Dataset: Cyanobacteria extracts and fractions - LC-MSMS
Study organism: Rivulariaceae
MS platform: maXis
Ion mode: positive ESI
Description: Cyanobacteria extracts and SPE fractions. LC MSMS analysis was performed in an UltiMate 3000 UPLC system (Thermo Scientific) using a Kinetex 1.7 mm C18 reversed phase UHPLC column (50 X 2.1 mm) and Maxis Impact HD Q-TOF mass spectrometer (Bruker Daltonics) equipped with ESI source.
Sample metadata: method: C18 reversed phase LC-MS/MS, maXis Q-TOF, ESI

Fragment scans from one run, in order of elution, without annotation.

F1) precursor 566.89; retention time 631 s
90.95 = 0.298, 156.97 = 0.032, 158.94 = 0.741, 159.95 = 0.014, 161.00 = 0.033, 197.96 = 0.015, 226.94 = 1.000, 227.94 = 0.060, 228.94 = 0.022, 282.27 = 0.026, 294.93 = 0.035, 294.96 = 0.023, 295.00 = 0.018, 295.07 = 0.015, 298.97 = 0.014, 310.30 = 0.033, 320.86 = 0.014

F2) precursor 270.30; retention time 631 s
83.05 = 0.024, 134.98 = 0.029, 140.96 = 0.021, 186.20 = 0.254, 204.04 = 0.034, 226.24 = 0.143, 227.24 = 0.024, 254.23 = 0.032, 270.30 = 1.000

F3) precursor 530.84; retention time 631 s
90.95 = 0.445, 92.95 = 0.030, 120.96 = 0.030, 122.95 = 0.030, 132.96 = 0.029, 158.94 = 1.000, 163.98 = 0.031, 177.07 = 0.031, 184.87 = 0.033, 189.03 = 0.100, 200.94 = 0.056, 226.94 = 0.508, 259.11 = 0.029, 294.93 = 0.031, 393.05 = 0.033, 397.02 = 0.036

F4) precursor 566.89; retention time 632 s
64.94 = 0.018, 90.95 = 0.292, 158.94 = 0.858, 161.00 = 0.022, 162.98 = 0.018, 170.01 = 0.027, 192.99 = 0.017, 200.94 = 0.021, 226.94 = 1.000, 227.94 = 0.040, 228.94 = 0.025, 282.27 = 0.027, 294.93 = 0.043, 296.98 = 0.022, 299.30 = 0.027, 310.30 = 0.043, 362.92 = 0.036, 564.61 = 0.019

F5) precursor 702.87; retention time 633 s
90.95 = 0.058, 158.94 = 0.241, 162.98 = 0.016, 170.01 = 0.023, 200.94 = 0.018, 215.01 = 0.017, 226.93 = 1.000, 227.94 = 0.074, 230.97 = 0.022, 280.88 = 0.015, 284.96 = 0.020, 294.93 = 0.039, 316.97 = 0.016, 362.92 = 0.198, 363.07 = 0.021, 430.91 = 0.044, 438.20 = 0.016, 495.27 = 0.030

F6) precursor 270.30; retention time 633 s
85.07 = 0.052, 102.10 = 0.038, 134.98 = 0.024, 186.20 = 0.265, 187.20 = 0.068, 204.05 = 0.025, 226.24 = 0.194, 270.30 = 1.000

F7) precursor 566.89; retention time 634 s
90.95 = 0.332, 156.97 = 0.026, 158.94 = 0.803, 159.95 = 0.020, 161.00 = 0.036, 184.87 = 0.013, 226.94 = 1.000, 227.94 = 0.038, 228.94 = 0.020, 229.98 = 0.014, 282.27 = 0.034, 294.93 = 0.034, 295.08 = 0.014, 310.30 = 0.020, 361.21 = 0.017, 362.91 = 0.027, 364.97 = 0.023, 567.27 = 0.013

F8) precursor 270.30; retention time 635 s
158.17 = 0.028, 184.18 = 0.034, 186.20 = 0.211, 226.24 = 0.045, 270.30 = 1.000

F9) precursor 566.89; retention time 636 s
90.95 = 0.241, 132.96 = 0.023, 156.97 = 0.028, 158.94 = 0.622, 159.94 = 0.031, 161.00 = 0.018, 162.98 = 0.021, 170.01 = 0.025, 226.94 = 1.000, 227.94 = 0.019, 231.05 = 0.015, 281.28 = 0.018, 282.27 = 0.054, 283.26 = 0.016, 294.93 = 0.022, 310.30 = 0.041, 362.92 = 0.027, 433.00 = 0.017

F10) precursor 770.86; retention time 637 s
90.95 = 0.086, 158.94 = 0.245, 159.94 = 0.024, 161.00 = 0.026, 200.93 = 0.029, 226.94 = 1.000, 227.94 = 0.058, 292.95 = 0.044, 294.93 = 0.159, 296.98 = 0.033, 362.92 = 0.182, 388.81 = 0.042, 430.91 = 0.116, 430.98 = 0.025, 433.00 = 0.043, 437.19 = 0.052, 633.16 = 0.025, 770.63 = 0.025

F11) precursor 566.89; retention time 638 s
90.95 = 0.302, 156.97 = 0.029, 158.94 = 0.779, 159.94 = 0.022, 170.01 = 0.017, 184.87 = 0.014, 226.93 = 1.000, 227.94 = 0.039, 231.07 = 0.014, 282.27 = 0.036, 294.93 = 0.047, 294.96 = 0.022, 298.98 = 0.015, 310.30 = 0.057, 385.02 = 0.016, 500.99 = 0.013

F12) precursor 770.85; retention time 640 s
90.95 = 0.100, 156.96 = 0.019, 158.94 = 0.206, 159.94 = 0.026, 216.90 = 0.023, 226.94 = 1.000, 227.94 = 0.022, 228.94 = 0.029, 292.95 = 0.020, 294.93 = 0.033, 320.85 = 0.018, 349.00 = 0.019, 362.92 = 0.199, 374.98 = 0.019, 430.90 = 0.088, 432.94 = 0.019, 769.31 = 0.020, 770.62 = 0.020

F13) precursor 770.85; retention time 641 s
90.95 = 0.061, 158.94 = 0.208, 200.93 = 0.021, 204.04 = 0.029, 216.91 = 0.033, 226.93 = 1.000, 227.94 = 0.042, 294.92 = 0.099, 296.98 = 0.065, 298.01 = 0.020, 298.97 = 0.020, 329.20 = 0.019, 362.92 = 0.193, 430.91 = 0.082, 437.19 = 0.024, 498.89 = 0.033, 767.58 = 0.018, 770.63 = 0.028

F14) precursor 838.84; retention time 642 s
90.95 = 0.038, 158.94 = 0.086, 200.93 = 0.033, 226.93 = 1.000, 292.95 = 0.025, 294.93 = 0.095, 311.00 = 0.023, 315.95 = 0.021, 330.99 = 0.021, 336.92 = 0.027, 362.92 = 0.300, 365.05 = 0.022, 395.09 = 0.020, 430.91 = 0.179, 431.92 = 0.024, 497.06 = 0.025, 498.90 = 0.050, 835.69 = 0.021

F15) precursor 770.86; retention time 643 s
90.95 = 0.026, 158.94 = 0.181, 200.94 = 0.023, 216.91 = 0.029, 226.94 = 1.000, 227.94 = 0.069, 292.95 = 0.021, 294.92 = 0.048, 336.92 = 0.025, 362.92 = 0.195, 363.92 = 0.023, 365.03 = 0.018, 367.02 = 0.024, 383.16 = 0.023, 430.91 = 0.117, 431.01 = 0.021, 635.08 = 0.021, 637.25 = 0.019

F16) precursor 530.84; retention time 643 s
90.95 = 0.371, 120.96 = 0.093, 132.96 = 0.038, 158.94 = 1.000, 159.95 = 0.052, 173.00 = 0.034, 175.01 = 0.058, 191.01 = 0.032, 200.93 = 0.059, 226.94 = 0.542, 227.01 = 0.034, 228.94 = 0.048, 231.08 = 0.031, 259.08 = 0.045, 284.29 = 0.031, 294.93 = 0.053, 329.03 = 0.052, 461.04 = 0.032

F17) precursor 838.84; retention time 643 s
158.94 = 0.101, 200.93 = 0.097, 226.93 = 1.000, 227.94 = 0.052, 256.95 = 0.030, 271.03 = 0.027, 294.92 = 0.095, 336.92 = 0.030, 337.84 = 0.022, 362.91 = 0.335, 363.92 = 0.035, 430.91 = 0.281, 431.91 = 0.030, 498.90 = 0.065, 499.06 = 0.023, 502.90 = 0.026, 515.04 = 0.025, 566.89 = 0.034

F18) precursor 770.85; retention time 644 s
64.95 = 0.031, 90.95 = 0.077, 158.94 = 0.215, 170.01 = 0.021, 172.96 = 0.022, 200.93 = 0.021, 226.94 = 1.000, 227.94 = 0.070, 228.94 = 0.028, 231.04 = 0.023, 292.95 = 0.045, 294.93 = 0.100, 296.98 = 0.020, 362.92 = 0.248, 363.92 = 0.024, 430.91 = 0.133, 477.44 = 0.020, 500.99 = 0.034

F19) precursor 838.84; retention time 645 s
158.94 = 0.170, 200.93 = 0.029, 226.93 = 1.000, 227.94 = 0.064, 228.94 = 0.024, 292.01 = 0.025, 292.95 = 0.042, 294.93 = 0.056, 295.93 = 0.023, 296.98 = 0.039, 329.96 = 0.023, 362.92 = 0.361, 430.91 = 0.322, 431.91 = 0.054, 432.86 = 0.023, 498.89 = 0.068, 566.89 = 0.049, 567.88 = 0.023

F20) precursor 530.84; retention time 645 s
90.95 = 0.418, 120.96 = 0.068, 158.94 = 1.000, 159.94 = 0.065, 162.98 = 0.032, 189.03 = 0.045, 200.93 = 0.029, 226.94 = 0.569, 259.12 = 0.030, 294.92 = 0.050, 327.07 = 0.030, 465.19 = 0.033

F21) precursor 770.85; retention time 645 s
90.95 = 0.114, 158.94 = 0.240, 162.98 = 0.018, 200.93 = 0.018, 226.94 = 1.000, 227.94 = 0.070, 292.95 = 0.022, 294.93 = 0.065, 343.10 = 0.018, 362.92 = 0.201, 363.93 = 0.021, 383.08 = 0.020, 430.91 = 0.063, 432.99 = 0.018, 498.90 = 0.017, 566.88 = 0.020, 635.14 = 0.026, 767.52 = 0.018

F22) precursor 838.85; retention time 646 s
90.95 = 0.056, 158.94 = 0.172, 161.00 = 0.023, 200.94 = 0.052, 226.94 = 1.000, 227.94 = 0.073, 252.96 = 0.025, 282.96 = 0.025, 294.93 = 0.098, 298.96 = 0.032, 299.11 = 0.024, 305.99 = 0.022, 362.92 = 0.319, 430.91 = 0.296, 498.90 = 0.059, 502.01 = 0.025, 566.90 = 0.022, 707.16 = 0.024

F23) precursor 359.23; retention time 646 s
90.95 = 0.444, 135.98 = 0.060, 156.96 = 0.117, 158.94 = 0.297, 226.93 = 0.158, 357.20 = 0.054, 359.23 = 1.000

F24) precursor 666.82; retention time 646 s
90.95 = 0.138, 132.96 = 0.043, 156.96 = 0.035, 158.94 = 0.790, 176.96 = 0.032, 191.01 = 0.041, 198.01 = 0.033, 226.93 = 1.000, 227.94 = 0.090, 261.02 = 0.032, 294.93 = 0.047, 311.28 = 0.047, 358.02 = 0.035, 463.02 = 0.044, 553.01 = 0.035, 622.02 = 0.055, 663.46 = 0.037, 663.62 = 0.035

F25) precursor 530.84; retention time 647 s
90.95 = 0.783, 120.96 = 0.065, 134.98 = 0.050, 156.97 = 0.052, 158.94 = 1.000, 162.98 = 0.037, 188.99 = 0.042, 189.03 = 0.065, 191.01 = 0.043, 226.93 = 0.614, 227.01 = 0.039, 227.94 = 0.034, 259.11 = 0.050, 321.16 = 0.038, 326.01 = 0.036

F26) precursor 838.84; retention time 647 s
64.94 = 0.031, 90.95 = 0.060, 158.94 = 0.143, 226.93 = 1.000, 230.98 = 0.029, 243.92 = 0.025, 252.86 = 0.028, 294.93 = 0.101, 296.98 = 0.029, 362.92 = 0.320, 404.91 = 0.024, 430.91 = 0.275, 431.90 = 0.023, 498.90 = 0.053, 566.89 = 0.040, 633.01 = 0.035, 703.05 = 0.023, 703.09 = 0.026

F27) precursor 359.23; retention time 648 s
90.95 = 0.404, 156.96 = 0.041, 158.94 = 0.166, 172.98 = 0.040, 226.94 = 0.113, 359.23 = 1.000

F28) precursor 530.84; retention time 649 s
64.94 = 0.038, 90.95 = 0.542, 120.96 = 0.056, 158.94 = 1.000, 160.99 = 0.078, 175.01 = 0.076, 187.02 = 0.041, 189.03 = 0.066, 191.01 = 0.074, 226.93 = 0.503, 294.93 = 0.050, 324.15 = 0.041, 528.53 = 0.041

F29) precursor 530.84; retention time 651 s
90.95 = 0.444, 120.96 = 0.082, 122.96 = 0.064, 145.00 = 0.039, 158.94 = 1.000, 189.03 = 0.076, 190.95 = 0.071, 191.01 = 0.042, 226.94 = 0.501, 259.11 = 0.084, 261.02 = 0.046, 261.13 = 0.051, 294.92 = 0.072, 328.99 = 0.045, 392.22 = 0.051, 395.16 = 0.049, 399.09 = 0.039

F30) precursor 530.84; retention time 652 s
90.95 = 0.661, 156.97 = 0.072, 158.94 = 1.000, 159.94 = 0.044, 160.95 = 0.044, 186.98 = 0.053, 189.03 = 0.079, 189.99 = 0.082, 226.93 = 0.765, 227.00 = 0.046, 228.99 = 0.044, 259.12 = 0.064, 261.05 = 0.055, 329.16 = 0.091

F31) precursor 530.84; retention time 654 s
90.95 = 0.551, 158.94 = 1.000, 161.00 = 0.059, 175.09 = 0.040, 184.96 = 0.040, 188.99 = 0.063, 189.03 = 0.096, 190.95 = 0.042, 191.01 = 0.061, 200.94 = 0.049, 226.93 = 0.413, 256.98 = 0.038, 259.11 = 0.112, 294.93 = 0.043, 375.21 = 0.060

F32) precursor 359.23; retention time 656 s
90.95 = 0.349, 156.97 = 0.089, 158.94 = 0.457, 185.09 = 0.043, 222.97 = 0.042, 226.93 = 0.123, 359.23 = 1.000

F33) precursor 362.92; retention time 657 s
90.95 = 1.000, 96.06 = 0.020, 158.94 = 0.717, 159.95 = 0.020, 162.00 = 0.021, 226.93 = 0.289, 277.16 = 0.021, 360.23 = 0.067, 361.14 = 0.043, 361.24 = 0.047

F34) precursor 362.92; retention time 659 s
64.95 = 0.027, 90.95 = 1.000, 158.94 = 0.834, 160.95 = 0.021, 161.00 = 0.020, 162.98 = 0.029, 226.93 = 0.312, 227.01 = 0.026, 295.08 = 0.034, 360.24 = 0.025, 361.14 = 0.033, 361.24 = 0.036, 363.15 = 0.021, 363.19 = 0.033

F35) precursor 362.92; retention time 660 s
90.95 = 1.000, 156.96 = 0.024, 158.94 = 0.909, 161.00 = 0.033, 225.10 = 0.020, 226.94 = 0.299, 295.08 = 0.027, 360.24 = 0.044, 361.23 = 0.041

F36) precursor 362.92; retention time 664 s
90.95 = 1.000, 123.02 = 0.021, 158.94 = 0.687, 159.95 = 0.029, 161.00 = 0.046, 175.01 = 0.021, 226.94 = 0.228, 360.23 = 0.022, 361.22 = 0.018

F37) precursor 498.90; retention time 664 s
90.95 = 0.507, 91.95 = 0.016, 123.01 = 0.017, 156.96 = 0.032, 158.94 = 1.000, 159.95 = 0.019, 162.98 = 0.044, 176.96 = 0.020, 226.94 = 0.763, 227.94 = 0.020, 228.99 = 0.021, 231.07 = 0.015, 237.10 = 0.023, 248.96 = 0.015, 296.09 = 0.017, 299.11 = 0.020, 315.12 = 0.016, 496.33 = 0.020

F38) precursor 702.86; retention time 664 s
64.94 = 0.014, 90.95 = 0.035, 158.94 = 0.307, 200.93 = 0.022, 226.94 = 1.000, 227.94 = 0.050, 228.94 = 0.017, 261.05 = 0.013, 292.95 = 0.017, 294.93 = 0.042, 296.98 = 0.020, 299.07 = 0.018, 315.19 = 0.014, 362.92 = 0.127, 364.97 = 0.014, 365.01 = 0.014, 430.91 = 0.049, 437.19 = 0.016

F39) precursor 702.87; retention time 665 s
90.95 = 0.098, 156.96 = 0.014, 158.94 = 0.216, 160.95 = 0.013, 170.01 = 0.016, 226.94 = 1.000, 227.94 = 0.036, 228.94 = 0.014, 292.95 = 0.017, 294.92 = 0.065, 295.00 = 0.018, 296.98 = 0.017, 362.92 = 0.129, 363.00 = 0.015, 363.93 = 0.014, 430.91 = 0.042, 495.27 = 0.020, 607.41 = 0.017

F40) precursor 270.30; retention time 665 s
132.96 = 0.033, 148.06 = 0.039, 184.19 = 0.032, 186.20 = 0.372, 187.21 = 0.037, 204.05 = 0.026, 226.24 = 0.167, 227.24 = 0.033, 270.12 = 0.034, 270.30 = 1.000

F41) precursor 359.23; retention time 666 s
73.00 = 0.047, 90.95 = 0.617, 156.96 = 0.079, 158.94 = 0.329, 226.94 = 0.087, 357.16 = 0.048, 357.20 = 0.093, 359.23 = 1.000

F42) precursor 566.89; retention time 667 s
90.95 = 0.233, 140.95 = 0.012, 156.97 = 0.042, 158.94 = 0.491, 161.00 = 0.037, 162.98 = 0.024, 200.93 = 0.011, 226.94 = 1.000, 227.94 = 0.038, 231.09 = 0.011, 282.27 = 0.023, 294.92 = 0.038, 310.30 = 0.036, 362.92 = 0.012, 363.00 = 0.013, 433.00 = 0.013, 564.61 = 0.025, 567.28 = 0.012

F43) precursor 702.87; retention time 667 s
90.95 = 0.051, 132.96 = 0.015, 158.94 = 0.223, 176.95 = 0.013, 226.93 = 1.000, 227.94 = 0.050, 230.97 = 0.014, 292.95 = 0.020, 294.93 = 0.062, 298.96 = 0.016, 299.10 = 0.027, 362.92 = 0.114, 430.91 = 0.014, 495.26 = 0.027, 499.02 = 0.014, 538.96 = 0.013, 551.33 = 0.014, 607.39 = 0.015

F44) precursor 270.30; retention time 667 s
83.06 = 0.033, 102.10 = 0.097, 118.94 = 0.030, 132.96 = 0.033, 133.96 = 0.035, 134.98 = 0.026, 184.19 = 0.055, 186.20 = 0.292, 204.04 = 0.045, 226.24 = 0.187, 227.24 = 0.031, 230.12 = 0.052, 268.25 = 0.032, 270.30 = 1.000

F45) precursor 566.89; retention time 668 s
64.95 = 0.013, 90.95 = 0.280, 134.98 = 0.013, 156.97 = 0.022, 158.94 = 0.709, 159.95 = 0.013, 160.99 = 0.015, 162.03 = 0.012, 162.98 = 0.013, 226.93 = 1.000, 227.94 = 0.030, 282.27 = 0.042, 295.15 = 0.016, 310.30 = 0.043, 362.92 = 0.022, 366.97 = 0.012, 432.96 = 0.016, 564.61 = 0.015

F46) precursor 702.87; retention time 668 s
90.95 = 0.090, 156.96 = 0.016, 158.94 = 0.287, 161.00 = 0.014, 224.96 = 0.016, 226.94 = 1.000, 227.94 = 0.042, 228.94 = 0.021, 294.93 = 0.072, 296.98 = 0.013, 332.94 = 0.014, 362.92 = 0.114, 363.08 = 0.020, 363.92 = 0.014, 430.91 = 0.027, 551.33 = 0.017, 607.38 = 0.014, 633.16 = 0.027

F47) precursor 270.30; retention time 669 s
69.04 = 0.047, 83.06 = 0.061, 186.20 = 0.366, 204.04 = 0.047, 226.24 = 0.125, 227.24 = 0.035, 268.25 = 0.042, 270.30 = 1.000

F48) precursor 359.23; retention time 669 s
90.95 = 0.489, 158.94 = 0.231, 222.96 = 0.038, 226.94 = 0.182, 293.12 = 0.049, 357.17 = 0.037, 357.19 = 0.049, 359.17 = 0.046, 359.23 = 1.000

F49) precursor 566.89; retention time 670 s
90.95 = 0.319, 91.95 = 0.018, 156.97 = 0.031, 158.94 = 0.850, 161.00 = 0.037, 176.96 = 0.014, 226.93 = 1.000, 227.94 = 0.044, 228.94 = 0.016, 228.99 = 0.022, 230.97 = 0.018, 231.08 = 0.013, 282.26 = 0.038, 283.28 = 0.013, 294.93 = 0.039, 310.30 = 0.057, 361.12 = 0.016, 564.60 = 0.029

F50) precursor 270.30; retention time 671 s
102.10 = 0.050, 131.06 = 0.038, 134.98 = 0.060, 184.18 = 0.034, 186.20 = 0.398, 226.23 = 0.167, 227.24 = 0.056, 270.30 = 1.000

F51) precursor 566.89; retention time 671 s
90.95 = 0.337, 156.97 = 0.045, 158.94 = 0.774, 159.95 = 0.017, 160.95 = 0.020, 161.00 = 0.026, 162.97 = 0.026, 226.94 = 1.000, 227.94 = 0.031, 228.94 = 0.018, 282.27 = 0.036, 283.28 = 0.019, 294.93 = 0.044, 294.99 = 0.018, 295.08 = 0.017, 310.31 = 0.021, 327.33 = 0.016, 362.92 = 0.021

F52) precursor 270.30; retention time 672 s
184.19 = 0.041, 186.20 = 0.337, 187.21 = 0.046, 204.04 = 0.038, 226.23 = 0.182, 227.24 = 0.052, 268.25 = 0.049, 270.30 = 1.000

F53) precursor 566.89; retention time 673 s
90.95 = 0.328, 156.97 = 0.028, 158.94 = 0.697, 159.95 = 0.036, 161.00 = 0.023, 226.93 = 1.000, 227.01 = 0.021, 227.93 = 0.031, 282.27 = 0.042, 284.28 = 0.016, 294.92 = 0.041, 297.10 = 0.012, 309.32 = 0.040, 310.30 = 0.043, 311.30 = 0.015, 327.33 = 0.014, 362.92 = 0.027, 564.61 = 0.013

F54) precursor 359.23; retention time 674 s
62.95 = 0.067, 90.95 = 0.655, 156.97 = 0.055, 158.94 = 0.474, 184.96 = 0.043, 222.96 = 0.060, 226.93 = 0.125, 357.20 = 0.083, 359.23 = 1.000

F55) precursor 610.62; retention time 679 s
90.95 = 0.055, 132.96 = 0.067, 158.94 = 0.069, 200.93 = 0.184, 226.93 = 0.071, 281.28 = 0.268, 282.27 = 1.000, 283.27 = 0.254, 299.29 = 0.476, 300.30 = 0.112, 309.32 = 0.221, 310.30 = 0.919, 311.30 = 0.221, 327.33 = 0.563, 328.33 = 0.110, 336.91 = 0.061, 565.57 = 0.394, 566.57 = 0.165

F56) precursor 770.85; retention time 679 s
90.95 = 0.039, 158.94 = 0.181, 226.94 = 1.000, 227.94 = 0.068, 294.93 = 0.121, 295.94 = 0.017, 362.92 = 0.210, 363.03 = 0.019, 364.98 = 0.019, 430.91 = 0.098, 437.18 = 0.019, 466.17 = 0.017, 498.90 = 0.017

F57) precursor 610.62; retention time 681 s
90.95 = 0.051, 158.94 = 0.070, 200.93 = 0.264, 204.04 = 0.043, 205.03 = 0.038, 226.93 = 0.102, 281.28 = 0.312, 282.27 = 1.000, 283.27 = 0.185, 299.29 = 0.417, 300.30 = 0.093, 309.31 = 0.331, 310.30 = 0.937, 311.30 = 0.246, 327.33 = 0.495, 328.33 = 0.113, 565.56 = 0.472, 566.57 = 0.151

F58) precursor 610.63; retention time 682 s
158.94 = 0.108, 200.93 = 0.254, 226.94 = 0.123, 270.96 = 0.048, 272.96 = 0.040, 281.28 = 0.258, 282.27 = 0.860, 283.27 = 0.131, 299.29 = 0.384, 300.30 = 0.111, 309.32 = 0.330, 310.30 = 1.000, 311.30 = 0.187, 327.33 = 0.395, 328.33 = 0.112, 336.92 = 0.049, 565.57 = 0.357, 566.57 = 0.157

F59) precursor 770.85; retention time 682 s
64.94 = 0.031, 90.95 = 0.048, 158.94 = 0.286, 159.95 = 0.022, 160.99 = 0.020, 205.02 = 0.020, 226.94 = 1.000, 227.94 = 0.037, 282.96 = 0.021, 294.92 = 0.100, 296.99 = 0.022, 362.92 = 0.163, 430.91 = 0.119, 438.20 = 0.024, 498.90 = 0.032, 587.55 = 0.024, 588.55 = 0.020, 633.14 = 0.024

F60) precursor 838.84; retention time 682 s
90.95 = 0.058, 158.94 = 0.098, 174.93 = 0.024, 198.98 = 0.020, 223.08 = 0.021, 226.94 = 1.000, 227.94 = 0.044, 292.96 = 0.025, 294.93 = 0.113, 296.98 = 0.021, 298.96 = 0.029, 362.92 = 0.441, 430.91 = 0.193, 431.91 = 0.032, 498.90 = 0.065, 566.88 = 0.033, 839.03 = 0.023
